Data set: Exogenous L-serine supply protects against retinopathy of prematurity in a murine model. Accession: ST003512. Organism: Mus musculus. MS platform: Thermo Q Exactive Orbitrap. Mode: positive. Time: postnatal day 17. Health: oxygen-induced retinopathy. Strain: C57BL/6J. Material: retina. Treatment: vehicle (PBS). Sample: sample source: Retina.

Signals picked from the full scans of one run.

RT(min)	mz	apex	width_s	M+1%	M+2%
18.42	88.467	2.4e4	18	-	-
18.44	145.013	2.4e4	43	-	-
18.46	122.071	4.5e4	48	-	-
18.46	253.945	3.1e4	152	-	-
18.48	349.073	3.2e4	157	-	-
18.48	221.983	2.5e4	22	-	-
18.50	144.950	2.6e4	41	-	-
18.55	152.091	4.5e4	93	-	-
18.57	162.112	4.8e4	83	-	-
18.61	103.955	7.9e4	11	-	-
18.61	104.091	2.4e4	13	-	-
18.66	104.127	2.3e5	6	-	-
18.70	123.040	4.4e4	198	-	-
18.72	221.149	4.1e4	13	-	-
18.72	145.014	2.4e4	17	-	-
18.79	337.898	7.0e4	12	-	-
18.85	104.088	1.9e5	8	-	-
18.90	97.992	2.7e5	362	2	-
18.90	104.088	2.6e5	11	-	-
18.90	126.102	1.5e5	42	-	-
18.92	109.076	9.1e4	42	6	-
18.97	104.127	1.7e5	15	-	-
18.97	104.088	1.3e5	8	-	-
18.97	103.955	5.5e4	43	-	-
19.10	118.086	6.4e4	55	-	-
19.15	104.088	1.3e5	14	-	-
19.22	168.068	1.9e5	195	-	-
19.24	120.102	1.5e5	37	-	-
19.24	105.954	3.0e4	33	-	-
19.38	120.047	7.8e4	284	-	-
19.40	104.088	8.0e4	8	-	-
19.43	205.154	6.7e4	45	12	8
19.47	86.112	3.8e4	12	-	-
19.49	104.088	6.3e4	6	-	-
19.49	86.082	4.9e4	7	-	-
19.54	104.126	4.7e4	25	-	-
19.68	103.955	5.0e4	5	-	-
19.82	254.974	4.9e4	233	-	-
19.84	86.111	6.2e4	14	-	-
19.86	103.955	5.4e4	14	-	-
